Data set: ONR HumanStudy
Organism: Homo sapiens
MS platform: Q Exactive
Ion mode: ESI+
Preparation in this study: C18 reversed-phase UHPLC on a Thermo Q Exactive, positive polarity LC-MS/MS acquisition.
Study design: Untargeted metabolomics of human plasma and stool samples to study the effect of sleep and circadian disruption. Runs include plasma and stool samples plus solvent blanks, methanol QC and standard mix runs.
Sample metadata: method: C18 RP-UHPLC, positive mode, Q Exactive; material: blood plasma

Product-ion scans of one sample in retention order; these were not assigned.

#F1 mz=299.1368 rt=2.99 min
| m/z | rel. int. |
|---|---|
| 283.1068 | 100 |
| 241.0968 | 79 |
| 255.1123 | 66 |
| 299.1380 | 16 |
| 227.1175 | 10 |
| 213.1017 | 8 |
| 240.0884 | 8 |
| 226.0732 | 8 |
| 85.0284 | 5 |
| 212.0909 | 3 |
| 210.0919 | 3 |
| 102.0914 | 3 |
| 123.1172 | 2 |
| 257.1278 | 2 |

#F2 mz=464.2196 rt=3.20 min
| m/z | rel. int. |
|---|---|
| 297.1226 | 100 |
| 464.2186 | 89 |
| 288.1583 | 25 |
| 298.1252 | 24 |
| 253.1949 | 19 |
| 203.0730 | 15 |
| 447.2440 | 5 |
| 271.2091 | 5 |
| 297.0738 | 4 |
| 289.1654 | 3 |
| 137.0603 | 3 |
| 238.1127 | 3 |
| 337.3665 | 3 |
| 430.6526 | 3 |

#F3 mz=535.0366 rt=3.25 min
| m/z | rel. int. |
|---|---|
| 188.0740 | 100 |
| 302.9868 | 73 |
| 348.9799 | 30 |
| 301.9851 | 28 |
| 144.0854 | 11 |
| 303.9919 | 11 |
| 347.9737 | 9 |
| 293.9602 | 8 |
| 142.0693 | 7 |
| 89.0601 | 7 |
| 78.0373 | 6 |
| 440.4382 | 6 |
| 189.0793 | 6 |
| 251.2887 | 6 |

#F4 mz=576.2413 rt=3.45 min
| m/z | rel. int. |
|---|---|
| 471.1736 | 100 |
| 489.1855 | 54 |
| 172.9453 | 51 |
| 190.9561 | 33 |
| 472.1843 | 29 |
| 213.9724 | 24 |
| 490.1967 | 23 |
| 89.0605 | 21 |
| 453.1684 | 10 |
| 195.9608 | 10 |
| 494.1941 | 8 |
| 435.1599 | 8 |
| 102.0680 | 7 |
| 202.1087 | 7 |

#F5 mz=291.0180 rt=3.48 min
| m/z | rel. int. |
|---|---|
| 133.0648 | 100 |
| 160.0603 | 72 |
| 132.0656 | 47 |
| 268.0018 | 37 |
| 55.9348 | 19 |
| 194.0052 | 16 |
| 183.0138 | 15 |
| 224.0161 | 14 |
| 286.0129 | 13 |
| 209.9973 | 12 |
| 228.0109 | 10 |
| 134.0698 | 10 |
| 224.0394 | 7 |
| 225.0464 | 7 |

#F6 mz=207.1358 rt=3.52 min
| m/z | rel. int. |
|---|---|
| 84.9597 | 100 |
| 143.9969 | 48 |
| 102.9702 | 22 |
| 125.9863 | 19 |
| 120.9809 | 10 |
| 207.1360 | 6 |
| 162.0073 | 5 |
| 203.9383 | 4 |
| 115.9641 | 3 |
| 184.9695 | 2 |

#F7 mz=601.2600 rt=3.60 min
| m/z | rel. int. |
|---|---|
| 299.1378 | 100 |
| 300.1409 | 20 |
| 285.1276 | 17 |
| 303.1362 | 5 |
| 271.1469 | 3 |
| 438.9855 | 3 |
| 81.0708 | 3 |
| 507.1638 | 3 |
| 157.0027 | 3 |
| 212.0961 | 3 |
| 103.9484 | 2 |
| 55.9390 | 2 |

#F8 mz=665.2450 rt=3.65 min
| m/z | rel. int. |
|---|---|
| 188.0705 | 100 |
| 315.1380 | 83 |
| 315.1009 | 48 |
| 233.0916 | 31 |
| 333.1137 | 17 |
| 269.0909 | 16 |
| 316.1414 | 15 |
| 443.1434 | 12 |
| 189.0748 | 11 |
| 162.0571 | 9 |
| 316.1046 | 9 |
| 187.0891 | 9 |
| 232.0880 | 8 |
| 146.0617 | 7 |

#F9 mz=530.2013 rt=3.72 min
| m/z | rel. int. |
|---|---|
| 443.1410 | 100 |
| 172.9427 | 45 |
| 425.1302 | 35 |
| 190.9533 | 35 |
| 195.9587 | 30 |
| 444.1440 | 26 |
| 213.9692 | 25 |
| 407.1189 | 13 |
| 154.9320 | 11 |
| 426.1335 | 10 |
| 345.1733 | 8 |
| 327.1617 | 8 |
| 363.1839 | 7 |
| 445.1501 | 6 |

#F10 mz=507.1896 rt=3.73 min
| m/z | rel. int. |
|---|---|
| 443.1413 | 100 |
| 270.1971 | 66 |
| 172.9428 | 42 |
| 213.9696 | 35 |
| 425.1295 | 31 |
| 190.9536 | 30 |
| 195.9587 | 26 |
| 121.1026 | 25 |
| 444.1463 | 23 |
| 199.1140 | 14 |
| 345.1403 | 12 |
| 115.9649 | 8 |
| 445.1489 | 8 |
| 407.1266 | 7 |

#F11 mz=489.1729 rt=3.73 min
| m/z | rel. int. |
|---|---|
| 443.1407 | 100 |
| 425.1309 | 40 |
| 172.9425 | 36 |
| 444.1441 | 34 |
| 190.9536 | 34 |
| 345.1786 | 17 |
| 327.1686 | 13 |
| 213.9727 | 13 |
| 363.1891 | 13 |
| 407.1274 | 13 |
| 195.9617 | 12 |
| 154.9331 | 5 |
| 426.1419 | 5 |
| 408.1281 | 5 |

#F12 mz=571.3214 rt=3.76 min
| m/z | rel. int. |
|---|---|
| 202.1073 | 100 |
| 123.1182 | 23 |
| 443.1479 | 17 |
| 145.0513 | 17 |
| 203.1126 | 7 |
| 184.0758 | 6 |
| 84.0816 | 4 |
| 477.3917 | 4 |
| 81.0703 | 4 |
| 172.9445 | 4 |
| 104.1078 | 3 |
| 183.1773 | 3 |
| 323.8142 | 3 |
| 499.4510 | 3 |

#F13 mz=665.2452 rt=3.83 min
| m/z | rel. int. |
|---|---|
| 315.1382 | 100 |
| 188.0706 | 97 |
| 315.1011 | 96 |
| 233.0916 | 47 |
| 443.1450 | 30 |
| 333.1071 | 25 |
| 205.0973 | 23 |
| 511.1972 | 22 |
| 269.0964 | 21 |
| 316.1420 | 21 |
| 316.1051 | 18 |
| 172.0756 | 17 |
| 232.0875 | 17 |
| 187.0868 | 16 |

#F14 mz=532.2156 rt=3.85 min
| m/z | rel. int. |
|---|---|
| 172.9427 | 100 |
| 195.9589 | 97 |
| 213.9693 | 90 |
| 190.9532 | 89 |
| 445.1567 | 82 |
| 427.1454 | 38 |
| 154.9341 | 24 |
| 486.1814 | 22 |
| 446.1597 | 21 |
| 487.1966 | 9 |
| 347.1955 | 9 |
| 89.0605 | 9 |
| 136.9234 | 8 |
| 56.9656 | 7 |

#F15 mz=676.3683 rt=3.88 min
| m/z | rel. int. |
|---|---|
| 110.0600 | 100 |
| 337.2516 | 95 |
| 446.3051 | 90 |
| 184.0733 | 73 |
| 319.2406 | 40 |
| 464.3176 | 37 |
| 447.3075 | 36 |
| 209.1322 | 24 |
| 338.2611 | 22 |
| 227.1466 | 22 |
| 192.1050 | 18 |
| 159.1189 | 16 |
| 148.0774 | 14 |
| 482.3367 | 14 |

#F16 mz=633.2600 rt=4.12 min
| m/z | rel. int. |
|---|---|
| 299.1372 | 100 |
| 255.1118 | 24 |
| 300.1406 | 24 |
| 301.1166 | 22 |
| 633.2659 | 14 |
| 315.1374 | 12 |
| 299.1069 | 8 |
| 283.1108 | 7 |
| 427.1530 | 5 |
| 264.2708 | 5 |
| 284.1152 | 5 |
| 89.0604 | 4 |
| 286.1326 | 4 |
| 271.1134 | 4 |

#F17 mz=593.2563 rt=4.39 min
| m/z | rel. int. |
|---|---|
| 180.1017 | 100 |
| 303.1687 | 24 |
| 472.2735 | 24 |
| 454.2628 | 16 |
| 552.2318 | 11 |
| 473.2792 | 10 |
| 455.2737 | 6 |
| 229.9674 | 6 |
| 553.2450 | 5 |
| 124.0770 | 5 |
| 570.2527 | 4 |
| 184.0758 | 4 |
| 344.1754 | 4 |
| 490.2859 | 3 |

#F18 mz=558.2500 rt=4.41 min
| m/z | rel. int. |
|---|---|
| 142.9385 | 100 |
| 438.3076 | 18 |
| 184.0759 | 18 |
| 104.1078 | 14 |
| 371.8905 | 4 |
| 463.5530 | 4 |
| 266.1837 | 3 |
| 212.1800 | 3 |
| 555.0347 | 3 |
| 514.4568 | 3 |
| 364.0051 | 3 |
| 58.0567 | 3 |
| 58.0604 | 2 |
| 78.8823 | 2 |

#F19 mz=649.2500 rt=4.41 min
| m/z | rel. int. |
|---|---|
| 299.1377 | 100 |
| 264.2687 | 26 |
| 300.1472 | 24 |
| 184.0758 | 12 |
| 262.2550 | 4 |
| 255.1159 | 4 |
| 333.0495 | 3 |
| 301.1186 | 3 |
| 166.0115 | 3 |
| 215.7740 | 3 |
| 54.0188 | 2 |

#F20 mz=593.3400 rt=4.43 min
| m/z | rel. int. |
|---|---|
| 180.1018 | 100 |
| 303.1691 | 40 |
| 184.0731 | 19 |
| 124.0772 | 9 |
| 304.1723 | 8 |
| 472.2746 | 7 |
| 181.1073 | 6 |
| 552.2440 | 4 |
| 454.2729 | 4 |
| 303.1376 | 2 |

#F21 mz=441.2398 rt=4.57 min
| m/z | rel. int. |
|---|---|
| 395.2323 | 100 |
| 159.0915 | 81 |
| 396.2359 | 34 |
| 188.0707 | 33 |
| 195.1378 | 19 |
| 423.2361 | 11 |
| 109.1023 | 11 |
| 130.0666 | 10 |
| 187.0887 | 5 |
| 424.2395 | 5 |
| 160.0959 | 4 |
| 185.0725 | 4 |
| 139.0769 | 4 |
| 205.1000 | 3 |

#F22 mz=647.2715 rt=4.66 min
| m/z | rel. int. |
|---|---|
| 299.1379 | 100 |
| 264.2683 | 31 |
| 300.1461 | 19 |
| 184.0759 | 18 |
| 647.2809 | 7 |
| 255.1164 | 5 |
| 130.0805 | 4 |
| 103.0801 | 4 |
| 166.0651 | 4 |
| 76.0451 | 3 |

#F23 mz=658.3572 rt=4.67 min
| m/z | rel. int. |
|---|---|
| 448.3205 | 100 |
| 110.0600 | 71 |
| 339.2681 | 55 |
| 321.2570 | 35 |
| 466.3324 | 26 |
| 464.3253 | 16 |
| 192.1039 | 12 |
| 215.1807 | 8 |
| 213.1653 | 8 |
| 211.1510 | 6 |
| 337.2567 | 6 |
| 229.1602 | 5 |
| 147.1180 | 5 |
| 135.1180 | 5 |

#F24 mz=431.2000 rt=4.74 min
| m/z | rel. int. |
|---|---|
| 133.0647 | 100 |
| 134.0681 | 11 |
| 119.0854 | 10 |
| 129.0545 | 4 |
| 135.0803 | 4 |
| 69.0336 | 4 |
| 279.1217 | 4 |
| 151.0752 | 4 |
| 107.0853 | 3 |

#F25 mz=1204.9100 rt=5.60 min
| m/z | rel. int. |
|---|---|
| 184.0733 | 100 |
| 146.9817 | 81 |
| 86.0972 | 45 |
| 837.4409 | 5 |
| 237.1425 | 5 |
| 983.9058 | 5 |
| 1171.8502 | 5 |
| 993.0109 | 5 |
| 91.0792 | 5 |
| 337.0143 | 5 |
| 81.0703 | 4 |
| 300.8462 | 4 |
| 223.7639 | 4 |

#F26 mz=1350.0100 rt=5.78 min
| m/z | rel. int. |
|---|---|
| 184.0734 | 100 |
| 146.9817 | 59 |
| 86.0964 | 35 |
| 81.0707 | 5 |
| 57.0707 | 4 |
| 597.4965 | 4 |
| 95.0864 | 4 |
| 67.0549 | 3 |
| 125.0008 | 3 |

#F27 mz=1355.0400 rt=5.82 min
| m/z | rel. int. |
|---|---|
| 184.0733 | 100 |
| 146.9818 | 31 |
| 86.0964 | 23 |
| 185.0769 | 9 |
| 124.9999 | 4 |
| 597.4850 | 3 |
| 780.5525 | 3 |
| 60.0815 | 2 |
| 81.0706 | 2 |

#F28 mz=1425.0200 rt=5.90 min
| m/z | rel. int. |
|---|---|
| 146.9817 | 100 |
| 86.0964 | 62 |
| 184.0731 | 17 |
| 645.4858 | 15 |
| 646.5002 | 9 |
| 57.0706 | 4 |
| 828.5637 | 4 |
| 71.0735 | 3 |
| 95.0861 | 3 |
| 649.5226 | 3 |
| 79.0546 | 3 |
| 825.4369 | 3 |
| 646.4023 | 3 |
| 206.0422 | 2 |

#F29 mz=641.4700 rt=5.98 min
| m/z | rel. int. |
|---|---|
| 361.2321 | 100 |
| 641.4722 | 29 |
| 362.2355 | 18 |
| 83.0861 | 7 |
| 69.0706 | 3 |
| 109.1021 | 2 |
| 97.1018 | 2 |
| 281.2497 | 2 |
| 73.0289 | 2 |
| 81.0702 | 2 |
| 57.0706 | 2 |
| 95.0862 | 2 |
| 325.2143 | 2 |

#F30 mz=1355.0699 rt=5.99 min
| m/z | rel. int. |
|---|---|
| 184.0732 | 100 |
| 86.0963 | 13 |
| 146.9816 | 12 |
| 185.0771 | 5 |
| 124.9998 | 3 |
| 60.0811 | 2 |

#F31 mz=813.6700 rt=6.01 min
| m/z | rel. int. |
|---|---|
| 184.0733 | 100 |
| 86.0964 | 12 |
| 185.0768 | 10 |
| 124.9998 | 5 |
| 186.0776 | 3 |
| 60.0811 | 2 |

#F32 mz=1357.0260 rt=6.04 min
| m/z | rel. int. |
|---|---|
| 184.0733 | 100 |
| 146.9817 | 64 |
| 86.0963 | 33 |
| 780.5652 | 10 |
| 597.4982 | 8 |
| 185.0785 | 7 |
| 721.4894 | 3 |
| 781.5556 | 3 |
| 95.0861 | 3 |
| 598.4972 | 3 |
| 57.0706 | 2 |
| 71.0736 | 2 |
| 87.1006 | 2 |
| 71.0862 | 2 |

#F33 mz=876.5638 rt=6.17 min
| m/z | rel. int. |
|---|---|
| 184.0733 | 100 |
| 146.9817 | 45 |
| 86.0964 | 33 |
| 125.0011 | 4 |
| 81.0703 | 3 |
| 589.8038 | 2 |
| 195.9529 | 2 |
| 198.2245 | 2 |
| 587.3142 | 2 |

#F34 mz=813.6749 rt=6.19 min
| m/z | rel. int. |
|---|---|
| 184.0733 | 100 |
| 86.0964 | 12 |
| 185.0769 | 10 |
| 124.9998 | 5 |
| 186.0777 | 3 |
| 146.9819 | 2 |
| 60.0811 | 2 |

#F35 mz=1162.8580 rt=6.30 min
| m/z | rel. int. |
|---|---|
| 184.0732 | 100 |
| 146.9836 | 29 |
| 86.0962 | 21 |
| 185.0781 | 6 |
| 125.0008 | 2 |
| 623.0232 | 2 |

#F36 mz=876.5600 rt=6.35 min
| m/z | rel. int. |
|---|---|
| 184.0732 | 100 |
| 146.9815 | 91 |
| 86.0963 | 48 |
| 625.5237 | 6 |
| 109.1019 | 5 |
| 808.5920 | 4 |
| 517.4933 | 4 |
| 95.0858 | 4 |
| 342.8781 | 4 |
| 271.1850 | 3 |
| 256.7742 | 3 |
| 214.8304 | 3 |
| 71.0863 | 3 |
| 60.0382 | 2 |

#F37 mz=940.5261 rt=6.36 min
| m/z | rel. int. |
|---|---|
| 146.9815 | 100 |
| 86.0964 | 66 |
| 466.5435 | 25 |
| 621.4948 | 11 |
| 623.5048 | 9 |
| 622.4909 | 8 |
| 867.0410 | 8 |
| 522.9799 | 7 |
| 184.0758 | 7 |
| 738.2695 | 7 |
| 133.1024 | 7 |
| 142.8485 | 6 |
| 207.8572 | 6 |
| 65.0098 | 5 |

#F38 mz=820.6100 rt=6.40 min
| m/z | rel. int. |
|---|---|
| 184.0733 | 100 |
| 86.0964 | 28 |
| 146.9818 | 21 |
| 185.0770 | 6 |
| 125.0000 | 5 |
| 184.0503 | 3 |
| 162.9574 | 3 |
| 95.0861 | 3 |
| 81.0705 | 3 |
| 57.0706 | 3 |
| 71.0734 | 2 |

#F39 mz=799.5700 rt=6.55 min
| m/z | rel. int. |
|---|---|
| 184.0733 | 100 |
| 264.2679 | 33 |
| 86.0964 | 17 |
| 146.9817 | 12 |
| 265.2715 | 9 |
| 185.0798 | 5 |
| 125.0012 | 5 |
| 252.2716 | 3 |
| 250.2566 | 3 |
| 264.2427 | 2 |

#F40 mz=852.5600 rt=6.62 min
| m/z | rel. int. |
|---|---|
| 184.0735 | 100 |
| 146.9818 | 57 |
| 86.0965 | 45 |
| 125.0008 | 5 |
| 185.0787 | 4 |
| 275.7388 | 3 |
| 329.2961 | 3 |
| 603.8401 | 3 |
| 92.8888 | 3 |
| 71.0733 | 3 |
| 67.0549 | 2 |
| 109.0291 | 2 |
| 81.0705 | 2 |

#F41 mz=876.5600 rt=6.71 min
| m/z | rel. int. |
|---|---|
| 146.9818 | 100 |
| 184.0733 | 77 |
| 86.0964 | 45 |
| 81.0703 | 4 |
| 57.0705 | 4 |
| 625.5231 | 3 |
| 95.0863 | 3 |
| 749.5107 | 3 |
| 69.0704 | 3 |
| 488.1911 | 2 |
| 232.8952 | 2 |
| 87.1002 | 2 |
| 71.0737 | 2 |

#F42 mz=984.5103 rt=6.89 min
| m/z | rel. int. |
|---|---|
| 146.9818 | 100 |
| 86.0964 | 57 |
| 597.4912 | 11 |
| 780.5574 | 7 |
| 483.2343 | 6 |
| 575.5088 | 6 |
| 166.1077 | 6 |
| 633.6853 | 6 |
| 74.0097 | 5 |
| 276.8927 | 5 |
| 211.0743 | 5 |
| 248.9532 | 5 |
| 160.1140 | 5 |
| 207.9135 | 5 |

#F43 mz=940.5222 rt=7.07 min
| m/z | rel. int. |
|---|---|
| 146.9818 | 100 |
| 86.0964 | 54 |
| 621.4815 | 20 |
| 622.4991 | 10 |
| 804.5665 | 9 |
| 81.0705 | 5 |
| 109.1021 | 4 |
| 67.0548 | 4 |
| 71.0860 | 4 |
| 95.0862 | 4 |
| 57.0706 | 4 |
| 313.2775 | 4 |
| 93.0705 | 4 |
| 746.4954 | 3 |

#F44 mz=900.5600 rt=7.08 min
| m/z | rel. int. |
|---|---|
| 146.9818 | 100 |
| 86.0965 | 59 |
| 184.0761 | 19 |
| 649.5292 | 15 |
| 832.5871 | 5 |
| 81.0704 | 5 |
| 71.0860 | 5 |
| 648.5118 | 5 |
| 773.5179 | 4 |
| 95.0861 | 4 |
| 83.0860 | 4 |
| 69.0704 | 4 |
| 55.0551 | 4 |
| 97.1021 | 4 |

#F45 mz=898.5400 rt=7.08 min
| m/z | rel. int. |
|---|---|
| 146.9818 | 100 |
| 86.0964 | 42 |
| 184.0761 | 13 |
| 649.5259 | 10 |
| 647.5121 | 4 |
| 95.0863 | 4 |
| 93.0706 | 4 |
| 69.0705 | 4 |
| 71.0862 | 4 |
| 771.5021 | 4 |
| 109.1023 | 3 |
| 512.8847 | 3 |
| 91.0546 | 3 |
| 790.1439 | 3 |

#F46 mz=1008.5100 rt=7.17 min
| m/z | rel. int. |
|---|---|
| 146.9818 | 100 |
| 86.0965 | 46 |
| 621.4919 | 10 |
| 804.5646 | 8 |
| 564.5328 | 7 |
| 622.5054 | 6 |
| 218.2085 | 6 |
| 614.2214 | 6 |
| 317.7678 | 6 |
| 165.0005 | 5 |
| 295.8961 | 5 |
| 67.0551 | 5 |
| 128.8686 | 5 |

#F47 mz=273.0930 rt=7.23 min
| m/z | rel. int. |
|---|---|
| 273.0939 | 100 |
| 150.1037 | 2 |
| 139.1041 | 1 |
| 140.8847 | 1 |
| 50.0752 | 1 |
| 67.9658 | 1 |

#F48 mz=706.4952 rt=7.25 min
| m/z | rel. int. |
|---|---|
| 495.2663 | 100 |
| 439.2033 | 59 |
| 551.3288 | 46 |
| 607.3911 | 42 |
| 496.2701 | 36 |
| 383.1405 | 33 |
| 663.4530 | 25 |
| 608.3943 | 21 |
| 552.3326 | 19 |
| 57.0703 | 18 |
| 440.2068 | 17 |
| 184.0733 | 14 |
| 664.4569 | 13 |
| 327.0774 | 12 |

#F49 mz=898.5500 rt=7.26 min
| m/z | rel. int. |
|---|---|
| 146.9819 | 100 |
| 86.0964 | 73 |
| 184.0760 | 13 |
| 647.5100 | 10 |
| 649.5207 | 5 |
| 95.0861 | 5 |
| 81.0705 | 4 |
| 71.0737 | 4 |
| 771.5090 | 4 |
| 119.0863 | 3 |
| 67.0548 | 3 |
| 55.0550 | 3 |
| 830.5759 | 3 |
| 648.5125 | 3 |

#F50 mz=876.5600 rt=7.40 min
| m/z | rel. int. |
|---|---|
| 146.9818 | 100 |
| 184.0733 | 68 |
| 86.0964 | 52 |
| 625.5237 | 8 |
| 95.0865 | 7 |
| 87.1003 | 5 |
| 81.0704 | 4 |
| 57.0706 | 3 |
| 83.0863 | 3 |
| 71.0861 | 2 |
| 749.5211 | 2 |
| 147.9865 | 2 |
| 69.0704 | 2 |
| 67.0548 | 2 |

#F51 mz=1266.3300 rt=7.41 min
| m/z | rel. int. |
|---|---|
| 146.9817 | 100 |
| 86.0965 | 53 |
| 184.0752 | 10 |
| 709.4902 | 6 |
| 1026.5957 | 6 |
| 1026.2383 | 5 |
| 382.7426 | 5 |
| 95.0862 | 5 |
| 92.0659 | 4 |
| 241.8685 | 4 |

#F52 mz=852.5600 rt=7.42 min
| m/z | rel. int. |
|---|---|
| 184.0736 | 100 |
| 146.9817 | 80 |
| 86.0964 | 48 |
| 95.0861 | 5 |
| 185.0792 | 5 |
| 776.2399 | 4 |
| 535.1375 | 4 |

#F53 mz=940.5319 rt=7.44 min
| m/z | rel. int. |
|---|---|
| 146.9819 | 100 |
| 86.0964 | 52 |
| 621.4856 | 19 |
| 622.4982 | 9 |
| 745.4910 | 7 |
| 184.0746 | 7 |
| 313.2740 | 6 |
| 81.0706 | 5 |
| 805.5653 | 4 |
| 95.0860 | 4 |
| 804.5624 | 3 |
| 623.5065 | 3 |
| 91.0546 | 3 |
| 67.0548 | 3 |

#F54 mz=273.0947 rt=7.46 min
| m/z | rel. int. |
|---|---|
| 273.0938 | 100 |
| 150.1039 | 3 |
| 87.0444 | 2 |
| 198.2035 | 2 |
| 233.8645 | 2 |
| 188.1602 | 2 |
| 126.8407 | 2 |
| 98.0726 | 1 |
| 70.0117 | 1 |
| 83.0410 | 1 |
| 56.9731 | 1 |

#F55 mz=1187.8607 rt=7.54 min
| m/z | rel. int. |
|---|---|
| 184.0734 | 100 |
| 146.9819 | 71 |
| 86.0964 | 51 |
| 185.0793 | 9 |
| 57.0706 | 4 |
| 565.4740 | 3 |
| 131.9695 | 3 |
| 95.0865 | 2 |
| 98.8604 | 2 |
| 198.0925 | 2 |
| 125.0006 | 2 |
| 126.8274 | 2 |

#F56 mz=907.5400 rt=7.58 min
| m/z | rel. int. |
|---|---|
| 146.9818 | 100 |
| 86.0972 | 31 |
| 184.0760 | 30 |
| 812.9827 | 8 |
| 550.5894 | 7 |
| 144.0362 | 6 |
| 86.0928 | 6 |
| 67.0553 | 6 |

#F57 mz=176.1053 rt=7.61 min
| m/z | rel. int. |
|---|---|
| 135.0792 | 100 |
| 176.1056 | 65 |
| 134.0715 | 43 |
| 82.0526 | 31 |
| 95.0613 | 24 |
| 94.0526 | 16 |
| 88.0223 | 12 |
| 136.0883 | 10 |
| 93.0453 | 8 |
| 108.0688 | 5 |
| 153.0911 | 4 |
| 68.0501 | 4 |
| 148.0887 | 3 |
| 161.0837 | 3 |

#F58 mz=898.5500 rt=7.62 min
| m/z | rel. int. |
|---|---|
| 146.9819 | 100 |
| 86.0964 | 56 |
| 647.5063 | 14 |
| 184.0766 | 9 |
| 649.5291 | 8 |
| 81.0705 | 4 |
| 67.0549 | 4 |
| 648.5102 | 4 |
| 91.0547 | 4 |
| 95.0860 | 3 |
| 771.5078 | 3 |
| 71.0736 | 3 |
| 396.1713 | 2 |
| 366.6905 | 2 |

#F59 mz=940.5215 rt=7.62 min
| m/z | rel. int. |
|---|---|
| 146.9819 | 100 |
| 86.0965 | 50 |
| 621.4804 | 19 |
| 184.0757 | 10 |
| 95.0865 | 9 |
| 622.5024 | 8 |
| 83.0860 | 4 |
| 81.0705 | 4 |
| 804.5654 | 4 |
| 933.2635 | 4 |
| 729.9758 | 4 |
| 57.0707 | 3 |
| 93.0706 | 3 |
| 313.2767 | 3 |

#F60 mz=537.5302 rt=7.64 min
| m/z | rel. int. |
|---|---|
| 282.2776 | 100 |
| 281.2946 | 37 |
| 299.3045 | 27 |
| 283.2812 | 22 |
| 300.3138 | 8 |
| 282.2487 | 5 |
| 284.2936 | 3 |

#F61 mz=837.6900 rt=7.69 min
| m/z | rel. int. |
|---|---|
| 184.0734 | 100 |
| 86.0964 | 26 |
| 146.9818 | 13 |
| 185.0771 | 9 |
| 124.9999 | 5 |
| 60.0812 | 3 |
| 186.0780 | 3 |
| 654.6171 | 2 |
| 87.0997 | 2 |
| 104.1070 | 2 |

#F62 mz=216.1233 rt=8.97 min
| m/z | rel. int. |
|---|---|
| 194.9437 | 100 |
| 216.1231 | 27 |
| 200.1284 | 22 |
| 193.9476 | 13 |
| 192.9485 | 9 |
| 176.9720 | 8 |
| 198.1133 | 8 |
| 176.9358 | 7 |
| 212.9549 | 6 |
| 126.0927 | 4 |
| 155.0717 | 4 |
| 86.0604 | 3 |
